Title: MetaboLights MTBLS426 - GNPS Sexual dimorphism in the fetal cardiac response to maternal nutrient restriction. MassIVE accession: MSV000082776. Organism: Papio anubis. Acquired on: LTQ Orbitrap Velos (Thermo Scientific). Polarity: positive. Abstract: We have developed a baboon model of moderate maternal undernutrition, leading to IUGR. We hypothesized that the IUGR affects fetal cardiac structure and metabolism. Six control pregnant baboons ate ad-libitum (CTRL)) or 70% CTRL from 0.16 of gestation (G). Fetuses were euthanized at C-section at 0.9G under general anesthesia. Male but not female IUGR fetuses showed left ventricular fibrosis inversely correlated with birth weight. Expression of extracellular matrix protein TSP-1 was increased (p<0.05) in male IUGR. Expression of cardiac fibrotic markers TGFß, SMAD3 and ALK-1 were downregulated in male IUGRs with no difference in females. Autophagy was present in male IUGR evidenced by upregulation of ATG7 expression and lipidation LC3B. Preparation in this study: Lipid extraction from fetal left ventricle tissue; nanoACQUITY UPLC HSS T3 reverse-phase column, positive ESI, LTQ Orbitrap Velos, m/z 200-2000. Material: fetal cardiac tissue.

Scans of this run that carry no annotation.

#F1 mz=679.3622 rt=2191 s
661.667 <999> | 662.489 <824> | 660.808 <456> | 183.954 <427> | 397.389 <370> | 619.746 <343> | 548.648 <281> | 423.474 <261> | 619.065 <255> | 654.170 <251>

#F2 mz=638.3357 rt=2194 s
582.391 <999> | 621.568 <595> | 581.402 <140> | 620.625 <127> | 526.411 <51> | 580.642 <46> | 629.373 <40> | 525.612 <36> | 578.440 <34> | 612.030 <29>

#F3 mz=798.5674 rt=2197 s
780.722 <999> | 184.029 <473> | 739.716 <317> | 657.726 <192> | 558.432 <84> | 407.286 <77> | 738.719 <62> | 762.828 <60> | 392.431 <58> | 698.677 <58>

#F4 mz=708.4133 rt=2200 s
621.401 <999> | 390.350 <871> | 691.630 <778> | 184.092 <690> | 690.508 <361> | 567.672 <297> | 345.285 <290> | 364.364 <201> | 649.712 <176> | 648.547 <173>

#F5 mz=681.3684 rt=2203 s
621.547 <999> | 622.436 <670> | 662.830 <327> | 663.703 <240> | 556.659 <168> | 630.599 <141> | 639.372 <122> | 620.382 <108> | 643.699 <104> | 425.446 <96>

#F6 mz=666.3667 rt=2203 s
621.309 <999> | 509.184 <530> | 433.153 <323> | 453.122 <261> | 279.114 <209> | 223.051 <205> | 271.205 <113> | 215.143 <75> | 335.176 <69> | 565.247 <65>

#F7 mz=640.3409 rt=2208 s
623.579 <999> | 622.500 <324> | 566.109 <164> | 584.356 <148> | 580.432 <115> | 625.934 <108> | 583.558 <103> | 629.638 <98> | 547.815 <96> | 604.898 <80>

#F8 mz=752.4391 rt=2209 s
611.712 <999> | 734.612 <915> | 654.721 <553> | 621.537 <439> | 389.348 <375> | 610.933 <277> | 670.667 <242> | 693.613 <238> | 709.660 <235> | 735.651 <190>

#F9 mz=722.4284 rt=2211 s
704.710 <999> | 581.643 <774> | 705.607 <765> | 184.021 <707> | 623.630 <465> | 452.493 <430> | 496.465 <403> | 621.380 <379> | 597.422 <312> | 388.279 <238>

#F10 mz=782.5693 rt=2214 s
183.988 <999> | 641.711 <274> | 723.631 <202> | 764.635 <160> | 599.653 <39> | 722.626 <36> | 516.492 <31> | 746.536 <23> | 765.545 <22>

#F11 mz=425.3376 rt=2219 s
408.465 <999> | 407.426 <698> | 247.134 <225> | 267.199 <144> | 285.349 <141> | 365.326 <139> | 123.105 <130> | 345.367 <130> | 393.441 <130> | 269.310 <126>

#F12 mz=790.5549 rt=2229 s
772.731 <999> | 605.682 <922> | 756.740 <292> | 184.037 <257> | 754.758 <127> | 649.699 <100> | 650.620 <54> | 731.702 <45> | 690.666 <42> | 662.611 <25>

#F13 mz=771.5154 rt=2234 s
184.073 <999> | 599.502 <676> | 337.273 <481> | 673.534 <158> | 543.479 <115> | 185.077 <109> | 617.513 <95> | 525.472 <73> | 173.021 <58> | 771.524 <52>

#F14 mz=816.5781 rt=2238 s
798.717 <999> | 462.337 <222> | 184.040 <213> | 461.348 <201> | 742.649 <171> | 782.799 <147> | 780.718 <124> | 639.474 <97> | 675.904 <77> | 337.419 <71>

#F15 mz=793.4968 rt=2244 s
337.273 <999> | 457.231 <627> | 184.073 <626> | 120.966 <274> | 359.256 <220> | 439.209 <130> | 195.002 <49> | 185.077 <46> | 531.258 <32> | 339.289 <30>

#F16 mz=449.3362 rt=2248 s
431.360 <999> | 432.408 <212> | 403.404 <164> | 389.368 <152> | 419.396 <101> | 277.248 <97> | 405.473 <83> | 428.491 <82> | 239.248 <74> | 441.516 <70>

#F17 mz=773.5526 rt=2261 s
184.046 <999> | 755.664 <177> | 185.083 <175> | 632.823 <43> | 590.653 <33> | 713.019 <25> | 731.651 <24> | 496.573 <22> | 756.706 <21> | 649.815 <20>

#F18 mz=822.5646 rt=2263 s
763.626 <999> | 804.757 <148> | 639.632 <130> | 681.716 <80> | 779.689 <31> | 184.070 <26>

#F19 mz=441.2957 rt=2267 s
315.181 <999> | 301.281 <888> | 433.129 <682> | 283.303 <629> | 381.239 <628> | 269.225 <577> | 351.416 <423> | 424.469 <392> | 405.411 <381> | 129.023 <380>

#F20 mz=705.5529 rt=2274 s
451.423 <999> | 687.657 <704> | 465.428 <662> | 184.052 <539> | 688.627 <83> | 675.953 <61> | 645.541 <43> | 697.216 <34> | 581.795 <32> | 631.545 <31>

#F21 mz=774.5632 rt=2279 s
757.677 <999> | 634.704 <311> | 183.987 <128> | 757.059 <26> | 733.718 <23>

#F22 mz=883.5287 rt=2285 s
623.607 <999> | 798.808 <317> | 823.752 <276> | 865.569 <275> | 824.622 <99> | 698.680 <89> | 825.647 <56> | 641.704 <54> | 866.205 <50> | 559.272 <39>

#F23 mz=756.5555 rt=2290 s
184.043 <999> | 615.658 <918> | 697.646 <277> | 738.702 <275> | 696.768 <69> | 698.601 <65> | 364.342 <62> | 533.695 <43> | 516.489 <40> | 493.577 <38>

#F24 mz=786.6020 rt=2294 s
184.024 <999> | 768.797 <363> | 645.770 <183> | 601.667 <133> | 663.696 <74> | 728.727 <66> | 727.795 <61> | 754.800 <56> | 662.760 <52> | 644.957 <48>

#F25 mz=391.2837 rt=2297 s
148.987 <999> | 279.138 <828> | 166.992 <228> | 113.059 <213> | 261.147 <139> | 373.399 <40>

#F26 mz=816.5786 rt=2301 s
798.656 <999> | 183.998 <347> | 675.594 <230> | 780.674 <156> | 782.669 <142> | 631.666 <114> | 639.671 <94> | 657.668 <82> | 755.680 <74> | 764.776 <51>

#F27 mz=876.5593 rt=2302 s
858.836 <999> | 816.589 <415> | 287.261 <347> | 817.717 <324> | 691.897 <323> | 867.659 <310> | 826.843 <270> | 791.634 <260> | 789.915 <238> | 853.783 <216>

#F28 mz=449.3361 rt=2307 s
431.339 <999> | 432.472 <274> | 389.369 <256> | 403.426 <137> | 417.479 <119> | 441.089 <115> | 421.285 <111> | 419.748 <92> | 428.365 <89> | 203.251 <87>

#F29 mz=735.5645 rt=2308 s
717.701 <999> | 184.038 <740> | 479.443 <115> | 611.671 <40>

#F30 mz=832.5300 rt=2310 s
642.564 <999> | 519.580 <908> | 814.754 <713> | 647.669 <646> | 341.423 <593> | 691.697 <451> | 531.575 <425> | 800.740 <391> | 654.640 <378> | 573.422 <330>

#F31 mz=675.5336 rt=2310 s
184.073 <999> | 185.077 <295> | 186.077 <141> | 125.000 <69>

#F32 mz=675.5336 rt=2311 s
184.010 <999> | 185.092 <364> | 657.682 <235> | 186.020 <167> | 644.113 <37> | 658.616 <30> | 617.608 <21>

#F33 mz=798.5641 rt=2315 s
183.965 <999> | 739.604 <586> | 780.607 <470> | 657.604 <178> | 615.601 <92> | 738.686 <82> | 658.594 <42> | 762.660 <20>

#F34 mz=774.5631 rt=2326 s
756.707 <999> | 633.670 <713> | 184.051 <326> | 185.080 <39> | 757.558 <39> | 615.719 <31> | 506.412 <28> | 731.636 <27> | 186.103 <24> | 738.746 <23>

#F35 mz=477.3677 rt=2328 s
459.489 <999> | 445.523 <994> | 460.515 <578> | 417.374 <428> | 183.794 <199> | 441.662 <180> | 409.494 <168> | 427.148 <146> | 299.258 <144> | 454.758 <138>

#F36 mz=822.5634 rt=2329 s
763.590 <999> | 804.684 <226> | 183.984 <120> | 639.670 <113> | 681.643 <42> | 779.693 <23> | 663.644 <21>

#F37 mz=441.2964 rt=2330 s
423.403 <999> | 315.258 <706> | 412.010 <427> | 381.187 <374> | 432.517 <215> | 410.948 <180> | 283.349 <173> | 269.327 <159> | 368.152 <119> | 201.143 <111>

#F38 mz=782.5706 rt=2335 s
184.005 <999> | 764.701 <411> | 641.651 <393> | 723.727 <221> | 542.443 <184> | 599.604 <38> | 544.468 <26> | 763.732 <25> | 722.794 <24> | 597.645 <22>

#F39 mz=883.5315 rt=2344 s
623.604 <999> | 698.791 <194> | 798.775 <150> | 823.599 <148> | 865.767 <105> | 824.842 <63> | 341.358 <42> | 601.563 <39> | 283.128 <37> | 840.700 <33>

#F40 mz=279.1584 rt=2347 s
205.112 <999> | 166.991 <340> | 149.063 <331> | 261.249 <267> | 243.173 <121> | 139.103 <49> | 141.181 <34> | 133.124 <34> | 191.191 <28> | 137.074 <27>

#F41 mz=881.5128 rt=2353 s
621.575 <999> | 283.057 <707> | 599.612 <313> | 863.722 <132> | 639.635 <72> | 527.299 <70> | 619.380 <58> | 823.822 <50> | 821.675 <49> | 719.507 <43>

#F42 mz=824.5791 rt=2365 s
765.673 <999> | 806.720 <534> | 683.660 <158> | 641.723 <154> | 184.007 <134> | 788.681 <42> | 684.587 <42> | 781.754 <39> | 764.847 <28>

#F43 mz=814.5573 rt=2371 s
755.642 <999> | 629.675 <939> | 796.752 <876> | 673.651 <781> | 183.984 <539> | 756.601 <241> | 770.666 <184> | 797.658 <160> | 796.002 <150> | 771.651 <132>

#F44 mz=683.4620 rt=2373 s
665.488 <999> | 364.374 <513> | 365.284 <423> | 264.238 <395> | 503.584 <350> | 624.603 <347> | 429.151 <278> | 625.595 <211> | 656.964 <209> | 521.647 <207>

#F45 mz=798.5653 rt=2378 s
780.677 <999> | 184.017 <660> | 657.635 <392> | 739.717 <219> | 615.696 <39> | 639.680 <37> | 762.765 <26> | 407.350 <22> | 738.694 <22>

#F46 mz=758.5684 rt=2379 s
184.022 <999> | 740.630 <561> | 617.724 <138> | 518.506 <86> | 573.698 <53> | 699.688 <50> | 184.889 <24> | 698.595 <20>

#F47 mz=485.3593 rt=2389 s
467.527 <999> | 425.405 <758> | 426.198 <411> | 455.186 <319> | 427.424 <244> | 441.432 <179> | 462.774 <171> | 297.232 <155> | 387.364 <151> | 476.542 <148>

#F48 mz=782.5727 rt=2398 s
183.997 <999> | 723.599 <645> | 764.610 <607> | 641.624 <547> | 542.431 <136> | 597.656 <122> | 599.709 <108> | 722.939 <62> | 724.720 <58> | 739.629 <53>

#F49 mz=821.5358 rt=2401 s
184.073 <999> | 638.482 <698> | 762.473 <477> | 821.527 <229> | 339.290 <111> | 185.077 <85> | 649.521 <70> | 637.476 <67> | 337.275 <58> | 680.505 <53>

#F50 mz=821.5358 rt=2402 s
762.583 <999> | 803.721 <260> | 761.701 <126> | 649.371 <109> | 638.677 <94> | 337.336 <93> | 339.251 <66> | 387.434 <64> | 778.654 <63> | 680.722 <61>

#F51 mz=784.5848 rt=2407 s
183.988 <999> | 766.726 <987> | 643.583 <394> | 725.643 <129> | 767.704 <86> | 599.740 <82> | 741.589 <46> | 544.413 <43> | 686.634 <38> | 644.603 <36>

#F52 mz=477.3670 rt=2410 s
445.458 <999> | 459.514 <836> | 403.467 <425> | 460.350 <346> | 417.188 <215> | 441.656 <191> | 435.374 <128> | 413.372 <119> | 409.463 <115> | 469.435 <107>

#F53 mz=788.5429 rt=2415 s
183.984 <999> | 770.732 <839> | 603.628 <837> | 647.618 <628> | 729.629 <263> | 771.619 <121> | 404.378 <110> | 745.531 <91> | 756.685 <86> | 665.729 <82>

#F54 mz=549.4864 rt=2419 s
237.254 <999> | 531.619 <887> | 493.520 <810> | 239.189 <600> | 532.758 <274> | 211.262 <264> | 123.134 <242> | 513.617 <230> | 491.417 <190> | 489.546 <189>

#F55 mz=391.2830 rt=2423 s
149.005 <999> | 279.142 <890> | 167.001 <249> | 113.096 <245> | 261.014 <134> | 71.071 <127>

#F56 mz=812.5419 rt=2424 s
627.628 <999> | 794.615 <976> | 183.974 <600> | 753.601 <438> | 671.653 <277> | 795.519 <175> | 546.530 <143> | 623.706 <136> | 207.921 <134> | 725.681 <119>

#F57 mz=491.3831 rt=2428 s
473.454 <999> | 270.324 <440> | 341.412 <357> | 433.315 <355> | 431.464 <274> | 379.171 <213> | 414.445 <205> | 381.429 <192> | 455.463 <184> | 133.030 <154>

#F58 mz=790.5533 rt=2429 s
605.664 <999> | 649.682 <233> | 772.705 <203> | 183.984 <166> | 406.321 <87> | 747.655 <76> | 731.552 <63> | 430.470 <30> | 756.650 <29> | 730.895 <24>

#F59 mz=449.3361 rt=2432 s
431.487 <999> | 389.051 <223> | 391.307 <164> | 428.090 <115> | 439.940 <87> | 389.848 <87> | 295.245 <83> | 413.439 <77> | 418.836 <71> | 398.897 <69>

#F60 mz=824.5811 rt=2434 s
765.673 <999> | 806.716 <813> | 683.686 <149> | 184.075 <146> | 641.692 <77> | 781.693 <65> | 684.597 <53> | 788.746 <47> | 665.591 <38> | 639.784 <28>

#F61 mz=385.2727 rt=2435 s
385.270 <999> | 91.054 <928> | 119.085 <803> | 93.069 <775> | 131.085 <678> | 105.070 <670> | 107.085 <560> | 133.101 <524> | 95.085 <501> | 145.101 <501>

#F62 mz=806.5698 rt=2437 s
788.615 <999> | 747.585 <583> | 183.950 <479> | 665.634 <320> | 621.642 <270> | 774.795 <144> | 763.587 <119> | 566.549 <114> | 623.670 <109> | 748.794 <71>

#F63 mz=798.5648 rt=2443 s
739.664 <999> | 780.710 <983> | 184.007 <803> | 657.718 <121> | 615.688 <116> | 618.561 <70> | 558.542 <69> | 762.797 <67> | 738.843 <64> | 392.300 <55>

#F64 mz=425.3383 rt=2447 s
407.393 <999> | 408.467 <912> | 365.240 <678> | 322.292 <293> | 354.769 <275> | 211.258 <237> | 313.272 <215> | 367.424 <198> | 369.391 <184> | 394.873 <181>

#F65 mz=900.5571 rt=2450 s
882.759 <999> | 815.631 <926> | 840.647 <840> | 890.143 <360> | 813.624 <246> | 843.587 <217> | 816.659 <206> | 780.629 <203> | 821.658 <181> | 841.744 <174>

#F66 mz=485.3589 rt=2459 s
485.359 <999> | 425.362 <41> | 467.350 <14> | 426.367 <10> | 144.102 <8>

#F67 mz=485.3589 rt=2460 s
425.379 <999> | 426.411 <324> | 467.348 <280> | 468.334 <76> | 323.363 <63> | 427.384 <58> | 444.376 <49> | 449.505 <44> | 457.529 <34> | 234.022 <32>

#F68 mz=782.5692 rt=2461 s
764.615 <999> | 183.957 <446> | 723.645 <334> | 641.585 <261> | 542.342 <118> | 597.525 <102> | 599.623 <61> | 724.726 <26> | 722.602 <24> | 184.865 <22>

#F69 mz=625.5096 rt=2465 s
314.301 <999> | 313.324 <897> | 171.130 <566> | 527.400 <555> | 607.600 <531> | 315.392 <520> | 145.024 <484> | 345.300 <470> | 341.374 <444> | 339.292 <428>

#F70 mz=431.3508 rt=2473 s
167.023 <999> | 413.382 <901> | 177.149 <196> | 320.985 <156> | 319.024 <151> | 289.220 <123> | 414.394 <109> | 205.197 <108> | 291.355 <102> | 395.459 <90>

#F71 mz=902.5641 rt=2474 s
817.696 <999> | 842.682 <103> | 815.774 <98> | 884.193 <84> | 843.656 <74> | 884.880 <71> | 858.201 <57> | 826.812 <56> | 818.741 <49> | 893.481 <48>

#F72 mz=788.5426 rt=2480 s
184.028 <999> | 770.739 <961> | 647.653 <860> | 603.760 <711> | 399.344 <461> | 729.828 <215> | 730.799 <112> | 771.640 <100> | 745.638 <96> | 364.303 <95>

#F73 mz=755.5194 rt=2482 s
737.742 <999> | 337.378 <649> | 681.648 <367> | 663.692 <268> | 614.750 <189> | 601.707 <163> | 578.234 <125> | 583.626 <117> | 577.065 <114> | 527.684 <113>

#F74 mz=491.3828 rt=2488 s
474.464 <999> | 433.401 <856> | 449.533 <656> | 483.035 <562> | 431.445 <350> | 303.302 <242> | 429.393 <228> | 448.495 <213> | 323.225 <204> | 134.126 <192>

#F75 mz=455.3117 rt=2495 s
329.316 <999> | 315.288 <741> | 447.172 <282> | 395.427 <281> | 438.500 <268> | 175.066 <215> | 330.291 <200> | 316.325 <168> | 353.309 <120> | 419.340 <119>

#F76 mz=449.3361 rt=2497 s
431.435 <999> | 391.452 <269> | 389.477 <215> | 419.230 <208> | 361.170 <200> | 421.264 <164> | 407.323 <137> | 205.100 <128> | 405.301 <103> | 441.163 <98>

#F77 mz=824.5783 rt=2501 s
765.616 <999> | 806.675 <297> | 641.693 <132> | 184.082 <129> | 668.526 <32> | 781.520 <27> | 392.342 <27> | 683.737 <25> | 747.733 <25>

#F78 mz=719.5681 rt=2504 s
465.408 <999> | 701.666 <502> | 183.977 <447> | 463.429 <37> | 447.472 <26>

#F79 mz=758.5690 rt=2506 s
183.997 <999> | 740.693 <641> | 617.606 <318> | 573.657 <133> | 518.515 <58> | 699.700 <47> | 367.360 <46> | 392.325 <41> | 184.840 <23> | 504.381 <21>

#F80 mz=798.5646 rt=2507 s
780.693 <999> | 739.659 <512> | 184.076 <284> | 657.684 <186> | 615.720 <100> | 713.680 <40> | 740.762 <35> | 781.650 <32> | 558.525 <30> | 762.727 <30>

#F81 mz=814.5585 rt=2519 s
796.717 <999> | 629.589 <928> | 183.993 <710> | 755.645 <563> | 673.616 <520> | 782.617 <385> | 341.401 <363> | 754.564 <175> | 545.339 <161> | 655.781 <136>

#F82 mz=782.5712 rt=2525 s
641.626 <999> | 764.650 <677> | 183.993 <496> | 723.639 <441> | 542.473 <75> | 599.641 <70> | 564.498 <58> | 260.199 <49> | 392.377 <28> | 739.660 <27>

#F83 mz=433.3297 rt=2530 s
289.087 <999> | 275.051 <946> | 141.012 <821> | 127.021 <669> | 85.052 <446> | 293.126 <280> | 307.160 <244> | 99.003 <188> | 148.969 <128> | 167.065 <34>

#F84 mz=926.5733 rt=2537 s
908.752 <999> | 866.523 <688> | 896.684 <605> | 667.690 <450> | 313.200 <388> | 666.686 <368> | 671.468 <343> | 860.824 <343> | 372.213 <311> | 884.648 <308>

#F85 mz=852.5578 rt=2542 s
834.707 <999> | 667.711 <855> | 184.100 <315> | 793.525 <300> | 765.710 <198> | 820.810 <181> | 575.888 <162> | 582.526 <162> | 665.733 <162> | 724.364 <137>

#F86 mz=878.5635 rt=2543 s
287.065 <999> | 818.752 <624> | 860.714 <306> | 819.598 <285> | 820.643 <163> | 717.514 <110> | 693.841 <100> | 861.828 <90> | 615.711 <82> | 719.576 <74>

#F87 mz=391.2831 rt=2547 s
148.951 <999> | 279.111 <918> | 166.955 <268> | 113.046 <237> | 261.015 <199> | 71.051 <84> | 373.452 <38>

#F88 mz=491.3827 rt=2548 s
473.519 <999> | 433.410 <220> | 483.100 <189> | 270.300 <170> | 282.244 <155> | 474.550 <111> | 455.364 <102> | 431.423 <98> | 407.689 <88> | 354.370 <88>

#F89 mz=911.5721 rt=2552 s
651.766 <999> | 770.528 <283> | 893.794 <281> | 640.431 <265> | 879.820 <201> | 650.794 <189> | 575.663 <154> | 783.450 <153> | 369.695 <150> | 414.429 <140>

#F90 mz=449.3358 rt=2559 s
431.433 <999> | 265.232 <169> | 371.235 <162> | 389.300 <149> | 413.306 <137> | 432.456 <135> | 430.463 <134> | 391.316 <121> | 407.324 <100> | 243.126 <89>

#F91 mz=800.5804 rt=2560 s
184.000 <999> | 782.661 <820> | 659.653 <130> | 764.553 <106> | 642.569 <76> | 641.598 <61> | 646.360 <44> | 766.807 <32> | 741.651 <29> | 341.407 <27>

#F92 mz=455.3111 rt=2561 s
437.432 <999> | 315.061 <759> | 438.414 <420> | 174.966 <386> | 329.254 <344> | 397.369 <256> | 382.444 <183> | 381.392 <168> | 373.248 <158> | 446.938 <149>

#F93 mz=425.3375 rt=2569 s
408.451 <999> | 367.170 <240> | 416.921 <179> | 365.313 <135> | 109.061 <125> | 345.320 <113> | 313.385 <113> | 177.149 <104> | 383.674 <101> | 351.814 <90>

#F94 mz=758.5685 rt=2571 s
183.986 <999> | 617.592 <425> | 740.742 <244> | 573.616 <110> | 367.325 <66> | 392.320 <29> | 699.666 <26> | 478.465 <23> | 429.208 <22>

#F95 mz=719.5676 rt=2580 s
184.032 <999> | 701.765 <401> | 465.446 <342> | 185.027 <169> | 186.164 <48> | 702.765 <39>

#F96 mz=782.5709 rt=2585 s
764.695 <999> | 183.987 <383> | 641.620 <174> | 542.473 <62> | 723.692 <42> | 544.379 <39>

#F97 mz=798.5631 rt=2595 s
780.626 <999> | 183.982 <845> | 657.589 <347> | 739.570 <218> | 740.625 <86> | 615.662 <79> | 639.603 <49> | 544.597 <37> | 737.621 <36> | 722.420 <34>

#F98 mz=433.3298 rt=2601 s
275.072 <999> | 289.119 <989> | 141.032 <674> | 127.045 <613> | 85.075 <398> | 148.947 <221> | 99.033 <175> | 307.163 <174> | 293.179 <170> | 415.442 <66>

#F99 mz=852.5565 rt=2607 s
765.442 <999> | 184.073 <645> | 509.203 <109> | 437.201 <97> | 596.220 <84> | 222.013 <71> | 185.078 <64> | 667.521 <47> | 142.948 <24> | 181.009 <23>

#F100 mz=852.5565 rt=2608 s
765.605 <999> | 794.763 <216> | 667.746 <199> | 834.724 <194> | 596.313 <189> | 793.727 <85> | 184.061 <59> | 766.533 <49> | 751.650 <29> | 767.717 <29>

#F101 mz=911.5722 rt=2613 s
651.710 <999> | 893.843 <175> | 650.875 <146> | 649.638 <116> | 879.698 <95> | 894.745 <89> | 767.772 <89> | 648.245 <83> | 851.716 <73> | 283.029 <71>

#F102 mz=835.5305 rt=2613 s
184.073 <999> | 650.517 <123> | 185.078 <113> | 652.601 <64> | 296.004 <42> | 398.316 <40> | 160.903 <38> | 301.830 <37> | 406.354 <35> | 104.032 <34>

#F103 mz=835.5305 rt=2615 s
650.657 <999> | 817.670 <290> | 649.757 <115> | 575.776 <80> | 776.691 <65> | 184.062 <61> | 777.607 <44> | 818.747 <42> | 694.826 <32> | 772.740 <24>

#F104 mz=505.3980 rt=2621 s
487.550 <999> | 497.117 <463> | 241.130 <237> | 459.324 <189> | 418.126 <156> | 447.504 <140> | 456.556 <138> | 488.495 <128> | 489.388 <126> | 401.418 <101>

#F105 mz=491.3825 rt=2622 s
473.568 <999> | 459.511 <236> | 431.526 <131> | 491.381 <93> | 239.187 <85> | 474.484 <78> | 427.514 <73> | 433.530 <47> | 137.086 <45> | 115.063 <43>

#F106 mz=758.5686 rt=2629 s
184.000 <999> | 617.604 <670> | 740.668 <454> | 520.472 <40> | 573.578 <32> | 496.472 <22> | 599.637 <22> | 699.619 <21>

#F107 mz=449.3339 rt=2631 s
431.410 <999> | 309.289 <548> | 308.236 <294> | 290.318 <284> | 142.111 <262> | 141.053 <185> | 85.104 <178> | 391.706 <135> | 291.221 <133> | 86.062 <126>

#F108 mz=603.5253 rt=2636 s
265.282 <999> | 266.269 <663> | 263.292 <501> | 319.311 <481> | 529.711 <350> | 585.585 <228> | 267.280 <190> | 528.680 <160> | 135.099 <155> | 175.206 <151>

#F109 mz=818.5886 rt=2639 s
800.727 <999> | 646.687 <317> | 784.756 <221> | 184.094 <205> | 718.762 <141> | 633.737 <140> | 678.735 <101> | 759.541 <83> | 782.732 <63> | 801.762 <60>

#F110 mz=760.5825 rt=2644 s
183.973 <999> | 742.644 <535> | 575.568 <237> | 619.540 <226> | 520.522 <87> | 717.576 <28> | 185.032 <27> | 743.523 <26> | 496.433 <20>

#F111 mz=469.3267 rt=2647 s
329.230 <999> | 452.548 <284> | 451.528 <258> | 330.385 <120> | 427.381 <99> | 409.501 <43> | 281.270 <31> | 450.724 <30> | 170.975 <27> | 405.710 <25>

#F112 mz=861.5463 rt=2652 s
601.605 <999> | 843.498 <255> | 676.689 <218> | 844.588 <111> | 523.395 <108> | 825.698 <73> | 802.641 <67> | 579.364 <66> | 581.437 <53> | 801.306 <50>

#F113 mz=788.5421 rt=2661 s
183.959 <999> | 770.675 <549> | 603.660 <257> | 647.705 <117> | 185.010 <55> | 599.690 <42> | 520.411 <37> | 390.279 <36> | 729.625 <36> | 518.459 <30>

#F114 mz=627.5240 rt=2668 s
340.363 <999> | 339.376 <629> | 341.352 <540> | 270.255 <61> | 203.189 <34> | 204.146 <28> | 271.317 <27> | 394.365 <26>

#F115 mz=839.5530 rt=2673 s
821.730 <999> | 654.815 <430> | 803.664 <245> | 544.537 <241> | 545.454 <154> | 652.678 <138> | 501.375 <131> | 805.691 <128> | 656.659 <124> | 542.455 <118>

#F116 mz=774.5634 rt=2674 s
183.959 <999> | 756.620 <679> | 633.554 <199> | 715.547 <74> | 520.463 <58> | 390.280 <46> | 591.535 <39> | 385.367 <27> | 496.481 <23> | 650.598 <22>

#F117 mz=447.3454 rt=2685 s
141.075 <999> | 307.255 <999> | 289.148 <700> | 85.061 <378> | 99.024 <259> | 148.994 <92> | 166.952 <80> | 83.064 <45>

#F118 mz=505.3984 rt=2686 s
487.668 <999> | 357.136 <252> | 407.387 <201> | 309.233 <172> | 187.042 <150> | 469.569 <146> | 442.461 <124> | 451.384 <116> | 319.367 <103> | 473.705 <100>
